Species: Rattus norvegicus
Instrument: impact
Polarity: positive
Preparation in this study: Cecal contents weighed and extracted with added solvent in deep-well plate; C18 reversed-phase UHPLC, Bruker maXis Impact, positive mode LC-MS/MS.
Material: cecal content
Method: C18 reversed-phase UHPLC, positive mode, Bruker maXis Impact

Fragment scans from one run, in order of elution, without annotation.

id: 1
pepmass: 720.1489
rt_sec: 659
mz: [115.070,117.088,175.129,389.241,447.283,563.364,621.393,679.440,716.792,717.126]
relInt: [0.49,1.00,0.69,0.45,0.50,0.50,0.52,0.50,0.62,0.69]

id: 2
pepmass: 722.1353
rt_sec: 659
mz: [115.071,117.087,389.241,432.259,438.274,447.281,497.306,519.319,563.351,722.134]
relInt: [0.09,0.09,0.06,0.07,0.07,0.05,0.05,0.06,0.06,1.00]

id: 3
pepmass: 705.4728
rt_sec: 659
mz: [115.073,117.088,395.242,447.276,511.314,702.116,702.457,702.783,703.209,703.463]
relInt: [0.32,0.55,0.44,0.35,0.31,0.72,1.00,0.66,0.33,0.37]

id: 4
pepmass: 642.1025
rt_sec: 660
mz: [175.128,389.238,402.246,431.272,447.278,491.311,505.321,607.382,639.082,640.387]
relInt: [0.77,1.00,0.99,0.96,0.87,0.79,0.81,0.79,0.85,0.94]

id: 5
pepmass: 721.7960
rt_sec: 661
mz: [99.077,117.089,133.082,313.191,389.239,409.253,447.277,563.361,621.395,721.799]
relInt: [0.04,0.06,0.04,0.04,0.05,0.04,0.05,0.05,0.06,1.00]

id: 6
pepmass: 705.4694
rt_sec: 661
mz: [115.074,117.089,157.116,431.265,446.270,679.448,702.114,702.451,702.787,703.203]
relInt: [0.32,0.52,0.40,0.32,0.39,0.34,0.59,1.00,0.38,0.37]

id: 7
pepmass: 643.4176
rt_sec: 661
mz: [99.075,117.087,389.232,433.262,447.278,467.297,491.309,563.358,621.397,643.415]
relInt: [0.04,0.06,0.05,0.05,0.06,0.04,0.04,0.05,0.05,1.00]

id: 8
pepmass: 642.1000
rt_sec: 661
mz: [117.089,389.240,433.266,438.270,447.277,460.291,491.308,505.318,607.380,621.405]
relInt: [0.69,0.59,0.82,0.78,0.88,0.77,0.68,0.79,0.59,1.00]

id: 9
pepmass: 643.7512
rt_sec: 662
mz: [117.086,175.131,389.239,431.264,433.263,447.277,491.310,505.318,607.383,643.749]
relInt: [0.04,0.03,0.04,0.05,0.04,0.06,0.03,0.05,0.04,1.00]

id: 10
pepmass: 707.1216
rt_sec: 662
mz: [117.086,175.127,410.244,438.276,439.263,447.285,468.280,497.302,563.349,707.120]
relInt: [0.03,0.03,0.04,0.03,0.05,0.03,0.03,0.04,0.03,1.00]

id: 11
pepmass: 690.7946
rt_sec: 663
mz: [99.076,117.089,190.895,438.277,505.317,593.366,679.432,687.437,687.772,688.111]
relInt: [0.27,0.40,0.71,0.35,0.29,0.28,0.38,0.86,1.00,0.68]

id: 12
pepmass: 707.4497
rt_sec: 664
mz: [99.076,117.087,391.218,409.247,410.245,438.267,447.276,468.283,505.318,707.455]
relInt: [0.08,0.12,0.06,0.07,0.08,0.07,0.07,0.06,0.07,1.00]

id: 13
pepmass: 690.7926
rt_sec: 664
mz: [117.087,190.894,380.231,405.230,475.288,651.400,687.445,687.770,688.117,688.438]
relInt: [0.33,0.56,0.29,0.40,0.31,0.29,0.35,1.00,0.34,0.32]

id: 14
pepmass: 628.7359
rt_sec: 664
mz: [175.129,380.234,409.252,438.274,447.277,505.314,563.355,564.357,621.394,628.736]
relInt: [0.04,0.05,0.05,0.07,0.07,0.07,0.05,0.04,0.08,1.00]

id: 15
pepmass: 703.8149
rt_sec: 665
mz: [99.076,117.085,389.236,409.250,447.277,468.287,505.320,563.356,621.395,679.433]
relInt: [0.97,1.00,0.80,0.87,0.93,0.89,0.85,0.79,0.76,0.81]

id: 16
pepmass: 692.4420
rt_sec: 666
mz: [99.076,117.086,190.896,389.239,433.263,446.274,447.274,475.291,679.433,692.443]
relInt: [0.03,0.03,0.04,0.04,0.03,0.03,0.03,0.04,0.03,1.00]

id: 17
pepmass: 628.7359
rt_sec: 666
mz: [117.086,389.234,409.252,447.275,467.288,505.310,563.357,621.397,622.397,628.737]
relInt: [0.04,0.04,0.03,0.08,0.05,0.06,0.05,0.05,0.04,1.00]

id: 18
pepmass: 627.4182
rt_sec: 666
mz: [117.087,175.126,380.230,389.236,438.272,447.275,505.319,563.354,621.394,624.007]
relInt: [0.47,0.48,0.50,1.00,0.67,0.74,0.89,0.82,0.93,0.43]

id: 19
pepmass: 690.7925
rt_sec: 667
mz: [117.085,157.117,190.897,405.231,417.254,447.277,504.307,505.312,563.352,637.389]
relInt: [1.00,0.40,0.46,0.48,0.40,0.66,0.47,0.72,0.54,0.45]

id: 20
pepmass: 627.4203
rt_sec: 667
mz: [117.087,380.231,389.242,409.254,438.273,447.277,467.293,505.314,563.353,621.396]
relInt: [0.87,0.84,0.90,0.79,1.00,0.98,0.79,0.99,0.74,0.86]

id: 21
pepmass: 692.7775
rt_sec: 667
mz: [117.087,388.232,389.234,409.250,446.272,447.272,475.291,505.314,679.433,692.778]
relInt: [0.09,0.06,0.09,0.06,0.06,0.07,0.06,0.07,0.06,1.00]

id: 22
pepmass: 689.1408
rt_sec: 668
mz: [117.087,175.126,313.188,380.228,389.237,446.266,447.275,505.316,621.388,679.432]
relInt: [1.00,0.68,0.52,0.53,0.63,0.52,0.70,0.96,0.59,0.76]

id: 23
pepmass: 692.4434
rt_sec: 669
mz: [117.086,380.233,446.269,447.277,475.289,505.313,563.352,621.397,679.432,692.443]
relInt: [0.05,0.04,0.07,0.05,0.03,0.04,0.03,0.04,0.04,1.00]

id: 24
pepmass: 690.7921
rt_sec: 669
mz: [99.077,117.086,389.235,417.248,446.268,447.276,505.313,563.354,621.397,679.431]
relInt: [0.61,0.68,0.99,0.60,0.57,0.98,1.00,0.75,0.61,0.72]

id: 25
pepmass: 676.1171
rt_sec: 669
mz: [117.086,157.116,361.209,419.248,453.279,505.319,535.325,621.394,651.410,673.094]
relInt: [0.85,0.65,0.79,0.80,0.93,1.00,0.90,0.73,0.76,0.90]

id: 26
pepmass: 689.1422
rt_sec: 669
mz: [117.086,347.196,388.229,389.234,446.267,447.277,475.290,505.316,563.352,679.438]
relInt: [0.67,0.61,0.98,0.72,0.74,1.00,0.79,0.70,0.70,0.61]

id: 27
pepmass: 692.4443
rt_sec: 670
mz: [99.077,117.086,389.237,405.232,447.276,504.310,505.314,563.353,621.394,692.446]
relInt: [0.04,0.04,0.05,0.05,0.06,0.05,0.05,0.04,0.04,1.00]

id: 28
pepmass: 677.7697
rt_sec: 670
mz: [117.087,175.126,366.216,389.237,395.234,447.279,477.283,505.319,621.391,677.768]
relInt: [0.04,0.04,0.04,0.04,0.04,0.04,0.05,0.04,0.04,1.00]

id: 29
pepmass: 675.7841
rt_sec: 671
mz: [87.041,117.085,157.117,175.125,419.245,447.276,477.283,505.311,621.395,673.432]
relInt: [0.78,1.00,0.86,0.72,0.75,0.98,0.83,0.78,0.97,0.72]

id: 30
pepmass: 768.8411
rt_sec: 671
mz: [117.085,133.080,158.959,226.946,233.166,447.271,476.284,723.450,745.155,765.491]
relInt: [0.40,0.78,0.51,1.00,0.42,0.47,0.43,0.51,0.47,0.60]

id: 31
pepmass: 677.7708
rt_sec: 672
mz: [117.088,175.127,409.249,438.272,447.278,453.279,482.296,505.316,563.354,677.769]
relInt: [0.06,0.03,0.04,0.04,0.05,0.03,0.04,0.04,0.04,1.00]

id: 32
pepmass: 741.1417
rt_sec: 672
mz: [117.088,157.116,447.274,496.316,505.316,621.396,692.108,692.439,737.474,741.143]
relInt: [0.09,0.07,0.06,0.07,0.07,0.09,0.07,0.08,0.07,1.00]

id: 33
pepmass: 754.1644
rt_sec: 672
mz: [99.076,117.086,133.081,175.127,226.944,233.167,389.235,563.359,750.475,750.814]
relInt: [0.52,1.00,0.62,0.60,0.54,0.53,0.54,0.48,0.49,0.57]

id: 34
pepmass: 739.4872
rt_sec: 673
mz: [117.088,175.126,186.118,438.271,447.274,467.792,736.139,736.472,736.801,737.470]
relInt: [0.82,0.44,0.34,0.34,0.40,0.33,0.55,1.00,0.37,0.59]

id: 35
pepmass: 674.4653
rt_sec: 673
mz: [117.087,389.233,409.253,447.280,453.277,477.288,482.297,505.317,563.356,621.395]
relInt: [1.00,0.63,0.62,0.63,0.66,0.76,0.67,0.76,0.79,0.63]

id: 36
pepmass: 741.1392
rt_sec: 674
mz: [117.087,157.118,175.126,233.168,389.236,409.252,438.277,621.397,737.470,741.142]
relInt: [0.08,0.05,0.09,0.06,0.06,0.06,0.06,0.05,0.06,1.00]

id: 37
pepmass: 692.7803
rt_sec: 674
mz: [175.126,409.255,417.250,447.276,475.294,504.308,505.318,563.361,679.431,692.779]
relInt: [0.07,0.07,0.07,0.10,0.07,0.06,0.09,0.07,0.07,1.00]

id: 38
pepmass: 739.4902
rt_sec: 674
mz: [115.070,117.087,157.117,175.126,447.275,505.317,679.437,736.133,736.468,737.477]
relInt: [0.59,0.62,0.71,0.52,0.46,0.44,0.53,0.41,0.97,1.00]

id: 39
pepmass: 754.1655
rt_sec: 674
mz: [99.077,115.071,117.086,175.124,233.170,438.272,447.277,454.273,679.446,750.483]
relInt: [0.56,0.57,1.00,0.75,0.45,0.44,0.49,0.58,0.55,0.59]

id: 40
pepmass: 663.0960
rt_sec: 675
mz: [157.115,158.958,313.188,373.226,389.237,438.271,505.310,563.354,621.399,663.096]
relInt: [0.04,0.05,0.05,0.06,0.07,0.06,0.06,0.05,0.05,1.00]

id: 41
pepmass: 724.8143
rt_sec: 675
mz: [99.076,117.088,157.118,419.250,505.322,709.445,721.464,721.798,722.132,722.473]
relInt: [0.31,0.38,0.33,0.22,0.25,0.25,1.00,0.58,0.38,0.38]

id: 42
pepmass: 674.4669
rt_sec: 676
mz: [99.078,117.088,175.127,380.230,419.246,447.277,505.317,535.322,593.362,651.410]
relInt: [0.91,0.89,0.78,0.74,1.00,0.77,0.93,0.81,0.84,0.74]

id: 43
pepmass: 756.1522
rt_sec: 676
mz: [87.041,117.086,175.127,216.915,363.184,409.252,454.267,512.313,541.327,756.150]
relInt: [0.06,0.07,0.06,0.06,0.06,0.05,0.08,0.05,0.05,1.00]

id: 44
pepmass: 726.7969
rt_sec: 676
mz: [226.943,233.168,395.238,438.768,453.277,475.290,535.329,621.390,677.431,726.798]
relInt: [0.12,0.08,0.11,0.07,0.13,0.07,0.07,0.07,0.07,1.00]

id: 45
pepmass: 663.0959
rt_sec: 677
mz: [158.960,375.221,389.239,402.247,433.263,447.279,489.306,563.356,621.393,663.096]
relInt: [0.03,0.04,0.05,0.05,0.03,0.05,0.03,0.05,0.05,1.00]

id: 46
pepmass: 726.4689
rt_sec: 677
mz: [87.040,117.088,371.225,438.274,447.275,477.281,496.312,526.325,677.767,726.467]
relInt: [0.06,0.05,0.04,0.05,0.07,0.04,0.04,0.04,0.04,1.00]

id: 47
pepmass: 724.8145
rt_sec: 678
mz: [117.088,175.127,233.171,431.264,439.267,447.278,477.293,721.464,721.799,722.128]
relInt: [0.54,0.68,0.57,0.57,0.55,0.68,0.58,0.87,1.00,0.65]

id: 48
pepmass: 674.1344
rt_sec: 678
mz: [99.076,157.115,389.236,409.753,438.271,447.275,453.282,505.318,563.358,651.405]
relInt: [0.63,0.74,0.84,0.61,0.95,1.00,0.93,0.61,0.86,0.64]

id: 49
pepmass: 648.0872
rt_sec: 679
mz: [117.087,175.128,389.240,447.275,467.289,467.797,505.319,563.362,621.398,648.089]
relInt: [0.10,0.08,0.13,0.07,0.06,0.06,0.12,0.06,0.11,1.00]

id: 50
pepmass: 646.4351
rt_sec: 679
mz: [389.247,409.258,447.277,467.290,505.314,621.393,643.414,643.748,644.084,644.922]
relInt: [0.55,0.46,0.60,0.48,0.52,0.51,1.00,0.60,0.56,0.48]

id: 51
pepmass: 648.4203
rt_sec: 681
mz: [115.073,117.088,389.242,409.259,447.278,496.818,505.321,563.351,621.396,648.422]
relInt: [0.04,0.03,0.05,0.05,0.07,0.04,0.05,0.04,0.05,1.00]

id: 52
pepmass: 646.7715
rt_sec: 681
mz: [117.087,389.242,447.278,467.300,505.320,563.361,621.399,643.412,644.417,644.667]
relInt: [0.54,0.90,1.00,0.71,0.66,0.60,0.60,0.51,0.53,0.79]

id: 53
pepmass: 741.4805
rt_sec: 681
mz: [87.041,117.087,157.115,438.273,447.280,467.294,505.316,621.392,679.438,741.478]
relInt: [0.11,0.13,0.09,0.09,0.09,0.13,0.10,0.10,0.14,1.00]

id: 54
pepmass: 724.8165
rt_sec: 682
mz: [117.088,157.118,175.126,381.221,409.251,438.275,439.265,447.279,505.322,621.403]
relInt: [1.00,0.71,0.65,0.58,0.69,0.75,0.61,0.92,0.83,0.74]

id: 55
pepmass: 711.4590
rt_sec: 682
mz: [99.076,117.087,157.118,175.129,446.278,447.277,504.309,679.442,695.434,711.458]
relInt: [0.06,0.06,0.06,0.06,0.08,0.05,0.05,0.08,0.06,1.00]

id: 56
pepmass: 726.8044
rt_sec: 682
mz: [117.088,175.128,381.226,409.255,438.275,439.267,467.291,468.287,555.346,726.805]
relInt: [0.06,0.06,0.08,0.06,0.06,0.09,0.06,0.06,0.06,1.00]

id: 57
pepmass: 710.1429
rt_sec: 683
mz: [117.087,157.117,175.129,233.167,447.275,475.293,505.321,679.441,695.439,707.120]
relInt: [1.00,0.77,0.69,0.52,0.49,0.71,0.66,0.71,0.62,0.68]

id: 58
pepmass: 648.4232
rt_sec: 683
mz: [117.087,380.235,389.240,409.251,447.279,467.292,505.317,563.361,621.397,648.422]
relInt: [0.05,0.04,0.05,0.04,0.06,0.04,0.06,0.05,0.05,1.00]

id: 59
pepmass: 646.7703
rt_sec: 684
mz: [117.088,351.216,380.233,389.237,409.255,447.281,467.294,505.316,563.359,621.402]
relInt: [0.67,0.47,1.00,0.71,0.46,0.82,0.46,0.51,0.70,0.69]

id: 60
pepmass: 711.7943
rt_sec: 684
mz: [117.086,175.127,417.250,446.273,447.275,475.294,504.814,563.357,621.396,711.792]
relInt: [0.04,0.04,0.04,0.04,0.04,0.04,0.03,0.04,0.05,1.00]

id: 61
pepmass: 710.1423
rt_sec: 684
mz: [117.087,380.238,405.231,409.253,467.297,475.287,504.315,505.323,621.390,679.438]
relInt: [1.00,0.52,0.58,0.51,0.51,0.53,0.59,0.71,0.51,0.69]

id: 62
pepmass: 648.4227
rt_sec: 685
mz: [117.087,380.234,389.237,409.253,438.277,447.280,505.319,563.358,621.401,648.423]
relInt: [0.04,0.05,0.07,0.05,0.05,0.06,0.08,0.06,0.07,1.00]

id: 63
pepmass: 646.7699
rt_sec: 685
mz: [175.128,380.234,389.237,409.254,438.273,447.280,467.298,505.317,563.358,621.396]
relInt: [0.59,0.72,0.72,0.64,0.65,1.00,0.54,0.92,0.78,0.83]

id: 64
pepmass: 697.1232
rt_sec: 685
mz: [158.957,226.945,380.234,424.260,467.297,477.286,511.321,648.426,677.768,697.121]
relInt: [0.10,0.10,0.04,0.04,0.06,0.05,0.06,0.05,0.04,1.00]

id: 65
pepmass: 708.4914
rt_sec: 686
mz: [117.087,388.228,389.230,405.231,409.254,417.253,447.278,467.294,505.325,563.354]
relInt: [1.00,0.61,0.61,0.60,0.58,0.63,0.63,0.61,0.71,0.70]

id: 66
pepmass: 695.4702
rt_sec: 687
mz: [117.087,175.128,226.946,447.279,505.322,535.324,679.435,691.948,692.191,692.445]
relInt: [0.48,0.53,0.44,0.44,0.43,0.43,0.47,0.43,0.51,1.00]

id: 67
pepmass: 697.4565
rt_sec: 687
mz: [99.078,117.088,158.960,226.944,395.237,438.273,447.280,505.317,621.402,697.455]
relInt: [0.06,0.07,0.10,0.10,0.07,0.07,0.07,0.08,0.08,1.00]

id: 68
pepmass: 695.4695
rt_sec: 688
mz: [117.086,419.248,424.261,438.276,505.319,621.398,651.414,679.438,692.113,692.449]
relInt: [0.64,0.48,0.48,0.52,0.42,0.42,0.46,0.55,0.54,1.00]

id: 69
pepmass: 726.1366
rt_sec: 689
mz: [226.943,233.171,351.217,389.242,439.266,447.276,497.305,505.321,526.322,726.139]
relInt: [0.06,0.05,0.07,0.05,0.08,0.05,0.06,0.07,0.05,1.00]

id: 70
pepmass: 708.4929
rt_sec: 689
mz: [117.088,389.236,409.257,417.254,446.274,447.275,475.294,505.319,563.366,706.452]
relInt: [0.73,1.00,0.81,0.75,0.73,0.94,0.57,0.72,0.85,0.58]

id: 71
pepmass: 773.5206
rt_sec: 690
mz: [99.076,117.089,157.119,158.960,175.130,226.947,505.317,525.340,770.156,770.491]
relInt: [0.62,0.84,0.62,0.63,0.58,1.00,0.48,0.49,0.45,0.59]

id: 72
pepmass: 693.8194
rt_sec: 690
mz: [117.087,157.120,233.169,361.209,409.259,477.290,482.303,691.439,691.944,692.203]
relInt: [0.99,0.86,0.83,0.98,0.80,0.78,0.83,0.81,0.88,1.00]

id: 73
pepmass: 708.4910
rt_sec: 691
mz: [117.087,347.200,389.241,405.237,417.258,438.277,446.274,447.278,504.319,621.398]
relInt: [0.94,0.67,0.63,0.70,0.64,0.66,0.81,1.00,0.77,0.73]

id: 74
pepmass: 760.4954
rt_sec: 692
mz: [99.077,115.072,117.087,157.116,504.305,519.326,533.334,711.462,711.806,760.492]
relInt: [0.04,0.05,0.06,0.06,0.04,0.04,0.05,0.05,0.04,1.00]

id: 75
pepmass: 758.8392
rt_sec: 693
mz: [117.087,157.117,175.129,226.945,417.260,432.266,447.285,505.316,755.497,755.828]
relInt: [1.00,0.79,0.85,0.70,0.67,0.60,0.67,0.60,0.79,0.73]

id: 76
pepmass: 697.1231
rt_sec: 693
mz: [117.087,226.948,389.238,395.240,447.281,482.300,563.361,621.401,651.407,697.123]
relInt: [0.03,0.04,0.04,0.04,0.04,0.04,0.04,0.04,0.03,1.00]

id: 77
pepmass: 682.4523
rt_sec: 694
mz: [226.945,431.268,433.261,438.279,447.284,607.388,665.437,679.440,680.940,682.449]
relInt: [0.07,0.06,0.05,0.05,0.05,0.07,0.04,0.06,0.07,1.00]

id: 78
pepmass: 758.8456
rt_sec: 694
mz: [117.089,157.118,175.130,226.947,409.253,467.297,621.397,737.477,755.810,756.162]
relInt: [1.00,0.70,0.67,0.62,0.77,0.80,0.63,0.60,0.79,0.70]

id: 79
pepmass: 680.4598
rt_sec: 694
mz: [175.129,389.241,409.252,431.272,433.267,563.362,607.385,621.404,665.428,677.398]
relInt: [0.62,0.68,0.80,0.78,0.71,0.69,0.68,0.67,0.69,1.00]

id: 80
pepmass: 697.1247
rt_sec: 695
mz: [117.087,158.961,175.127,226.948,419.252,447.280,453.284,511.326,563.360,697.124]
relInt: [0.06,0.05,0.04,0.04,0.04,0.05,0.04,0.05,0.04,1.00]

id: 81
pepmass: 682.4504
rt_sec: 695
mz: [117.089,226.947,402.253,431.269,433.262,438.283,447.274,563.356,679.442,682.451]
relInt: [0.03,0.03,0.03,0.03,0.04,0.04,0.05,0.03,0.06,1.00]

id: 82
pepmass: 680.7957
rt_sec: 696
mz: [389.240,409.260,438.278,438.785,489.309,505.319,518.331,563.360,621.400,677.403]
relInt: [0.58,1.00,0.66,0.61,0.73,0.61,0.57,0.50,0.73,0.58]

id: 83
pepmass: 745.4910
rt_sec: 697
mz: [157.118,175.128,186.119,409.261,438.279,505.329,554.356,621.407,737.499,745.488]
relInt: [0.05,0.06,0.05,0.05,0.04,0.05,0.05,0.05,0.04,1.00]

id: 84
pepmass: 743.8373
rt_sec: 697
mz: [99.076,117.089,186.119,226.946,438.280,467.301,496.316,739.462,741.155,741.484]
relInt: [0.83,1.00,0.61,0.69,0.74,0.76,0.78,0.59,0.62,0.92]

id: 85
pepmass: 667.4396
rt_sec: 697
mz: [99.078,158.961,226.947,389.243,409.264,447.285,505.327,563.361,621.404,667.439]
relInt: [0.07,0.09,0.11,0.07,0.06,0.05,0.06,0.06,0.08,1.00]

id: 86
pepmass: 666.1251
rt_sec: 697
mz: [158.962,226.946,389.244,438.279,447.280,505.323,563.363,662.767,663.103,663.443]
relInt: [0.48,1.00,0.26,0.28,0.29,0.31,0.28,0.61,0.62,0.49]

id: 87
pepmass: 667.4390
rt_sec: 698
mz: [117.089,158.962,175.131,226.946,409.258,447.286,505.326,563.362,621.405,667.440]
relInt: [0.07,0.11,0.06,0.14,0.08,0.08,0.06,0.07,0.07,1.00]

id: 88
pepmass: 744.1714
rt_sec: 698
mz: [99.079,117.088,175.127,380.240,438.276,447.280,496.314,621.403,737.473,741.145]
relInt: [0.60,1.00,0.55,0.60,0.58,0.69,0.54,0.54,0.54,0.54]

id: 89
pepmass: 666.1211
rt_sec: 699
mz: [117.088,158.961,226.948,438.780,447.283,467.298,505.324,662.767,663.105,663.431]
relInt: [0.44,0.61,1.00,0.36,0.53,0.47,0.47,0.48,0.63,0.55]

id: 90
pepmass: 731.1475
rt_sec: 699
mz: [90.975,158.960,226.945,489.312,504.316,682.117,682.448,728.719,728.982,731.148]
relInt: [0.07,0.10,0.12,0.05,0.04,0.06,0.06,0.05,0.09,1.00]

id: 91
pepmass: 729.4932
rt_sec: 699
mz: [90.975,117.088,226.948,460.288,726.133,726.473,726.809,727.140,727.467,727.955]
relInt: [0.28,0.35,0.27,0.25,0.46,1.00,0.70,0.34,0.29,0.26]

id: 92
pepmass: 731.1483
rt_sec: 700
mz: [117.088,158.960,226.948,417.256,447.275,562.362,563.364,727.964,728.472,731.149]
relInt: [0.06,0.05,0.05,0.05,0.05,0.06,0.04,0.05,0.05,1.00]

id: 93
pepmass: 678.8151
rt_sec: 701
mz: [117.089,158.961,389.241,431.272,433.268,438.279,491.311,505.320,621.409,665.425]
relInt: [0.57,0.79,0.64,1.00,0.60,0.69,0.55,0.71,0.56,0.78]

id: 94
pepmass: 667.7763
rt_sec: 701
mz: [117.089,226.948,380.236,409.260,438.279,447.282,467.298,505.323,621.405,667.774]
relInt: [0.04,0.05,0.05,0.06,0.06,0.08,0.05,0.05,0.06,1.00]

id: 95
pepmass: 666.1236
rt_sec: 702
mz: [117.088,158.960,226.948,409.259,438.281,447.283,467.300,496.320,505.322,563.365]
relInt: [1.00,0.59,0.98,0.73,0.95,0.86,0.68,0.66,0.82,0.73]

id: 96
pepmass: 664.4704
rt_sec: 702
mz: [117.089,226.948,380.236,389.242,409.257,438.279,447.282,505.324,563.367,621.405]
relInt: [0.85,1.00,0.72,0.84,0.78,0.71,0.83,0.73,0.79,0.99]

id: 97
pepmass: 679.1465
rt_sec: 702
mz: [117.090,175.129,409.256,447.284,467.303,489.314,505.334,549.349,607.394,665.432]
relInt: [0.68,0.67,0.69,1.00,0.61,0.74,0.65,0.73,0.74,0.72]

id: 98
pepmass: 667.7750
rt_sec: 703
mz: [117.089,226.948,389.243,409.260,438.281,447.282,496.321,505.322,621.407,667.776]
relInt: [0.07,0.07,0.05,0.05,0.07,0.06,0.05,0.06,0.06,1.00]

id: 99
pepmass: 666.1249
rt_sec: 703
mz: [117.089,175.130,389.244,409.259,438.280,447.285,496.322,505.324,563.364,621.401]
relInt: [0.70,0.71,0.54,0.72,0.61,1.00,0.70,0.66,0.56,0.95]

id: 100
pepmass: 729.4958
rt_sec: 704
mz: [99.078,117.088,157.118,175.129,226.947,438.279,446.281,505.319,621.401,727.466]
relInt: [0.59,1.00,0.52,0.74,0.55,0.49,0.51,0.59,0.54,0.53]
